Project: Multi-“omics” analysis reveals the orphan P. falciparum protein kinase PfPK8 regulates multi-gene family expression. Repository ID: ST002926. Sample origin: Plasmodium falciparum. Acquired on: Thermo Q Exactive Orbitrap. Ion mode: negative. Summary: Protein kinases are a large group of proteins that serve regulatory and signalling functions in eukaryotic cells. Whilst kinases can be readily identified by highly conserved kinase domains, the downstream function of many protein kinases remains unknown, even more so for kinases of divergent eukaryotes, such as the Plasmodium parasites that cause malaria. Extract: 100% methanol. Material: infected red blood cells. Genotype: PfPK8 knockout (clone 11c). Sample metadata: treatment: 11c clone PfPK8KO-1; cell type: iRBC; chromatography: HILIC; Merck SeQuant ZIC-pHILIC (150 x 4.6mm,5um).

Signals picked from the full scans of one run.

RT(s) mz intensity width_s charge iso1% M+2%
677 352.065 6.4e4 17 - - -
677 122.976 5.5e4 59 - - -
678 167.058 7.7e4 72 - - -
678 229.156 7.0e4 76 - - -
679 515.329 3.0e5 71 - - -
679 241.156 2.4e5 73 1 18 -
679 502.216 6.6e4 14 - - -
680 213.161 1.6e5 85 - - -
680 112.977 1.6e5 7 - - -
680 242.079 1.1e5 21 - - -
680 185.075 5.6e4 7 - - -
681 369.251 1.1e5 79 - - -
682 513.211 2.4e5 17 1 31 -
682 143.083 1.8e5 84 - - -
682 94.980 1.8e5 40 - - -
683 89.024 4.4e5 10 - - -
683 130.098 1.5e5 4 - - -
683 269.076 8.7e4 20 - - -
684 185.111 1.4e5 13 - - -
684 130.079 8.7e4 5 - - -
684 143.072 7.4e4 106 - - -
685 116.929 1.5e5 14 - - -
686 417.163 1.3e5 16 1 25 -
686 397.221 8.3e4 13 1 23 -
686 251.065 6.1e4 19 - - -
686 453.199 5.4e4 13 - - -
687 207.075 1.4e5 18 - - -
687 255.110 6.5e4 22 - - -
688 171.078 1.7e5 21 - - -
688 672.337 8.3e4 15 1 30 -
688 426.192 6.8e4 17 1 33 -
688 423.185 6.6e4 12 - - -
689 186.097 3.5e5 19 - - -
689 637.430 5.6e4 16 1 38 -
689 224.057 5.4e4 15 - - -
690 353.158 3.7e5 14 - - -
690 667.440 1.0e5 16 - - -
690 302.136 6.2e4 33 - - -
691 411.166 6.3e4 12 - - -
692 893.609 1.2e5 15 1 54 -
692 105.019 1.0e5 28 - - -
692 129.092 9.2e4 108 - - -
693 441.176 9.4e4 12 - - -
693 354.161 6.5e4 15 - - -
694 89.024 3.9e5 5 - - -
694 203.062 7.8e4 11 - - -
695 653.331 1.3e5 20 1 47 -
696 534.197 1.9e5 14 1 27 -
696 414.171 1.6e5 15 - - -
696 429.155 1.1e5 11 1 24 -
696 135.945 6.8e4 116 - - -
697 444.210 1.4e5 15 - - -
697 407.172 7.9e4 12 - - -
698 225.065 4.9e5 17 1 13 -
698 89.024 4.1e5 14 - - -
698 177.041 2.0e5 33 1 5 -
698 203.091 7.8e4 14 - - -
699 175.073 5.8e5 20 1 9 -
699 241.039 1.4e5 16 1 16 -
699 265.057 8.0e4 15 - - -
700 562.119 8.6e4 14 1 29 -
701 389.168 1.2e5 18 1 18 -
701 617.356 7.5e4 36 - - -
702 152.019 9.3e4 57 - - -
704 181.072 3.3e5 71 - - -
705 122.968 7.8e4 63 - - -
705 216.099 5.9e4 21 - - -
707 445.700 2.1e5 14 2 53 -
707 112.996 9.5e4 11 - - -
707 496.216 5.6e4 18 - - -
708 116.960 1.3e5 79 - - -
709 892.407 3.6e5 15 1 52 16
709 100.986 2.6e5 82 - - -
709 296.798 2.1e5 15 3 53 -
710 253.087 2.2e5 20 1 12 -
710 914.389 6.4e4 14 1 55 -
711 264.060 1.4e5 14 - - -
712 110.036 2.7e5 13 - - -
712 206.047 7.0e4 65 - - -
712 855.365 5.6e4 16 1 46 -
713 112.977 1.8e5 7 - - -
713 719.309 6.7e4 15 - - -
713 393.164 6.2e4 17 - - -
713 379.101 5.6e4 17 - - -
715 144.976 1.1e5 80 - - -
715 233.066 1.0e5 16 - - -
715 173.082 1.0e5 18 - - -
715 243.063 9.6e4 13 - - -
715 246.109 7.7e4 16 - - -
715 227.065 5.5e4 14 - - -
716 378.098 3.4e5 15 - - -
716 718.306 1.8e5 14 - - -
716 247.082 7.4e4 13 - - -
717 337.105 2.1e5 15 1 21 -
717 168.050 7.4e4 29 - - -
717 358.649 6.0e4 15 - - -
718 89.024 3.5e5 6 - - -
718 473.311 6.2e4 34 - - -
720 112.994 1.4e5 7 - - -
722 197.808 5.2e5 3 - - -
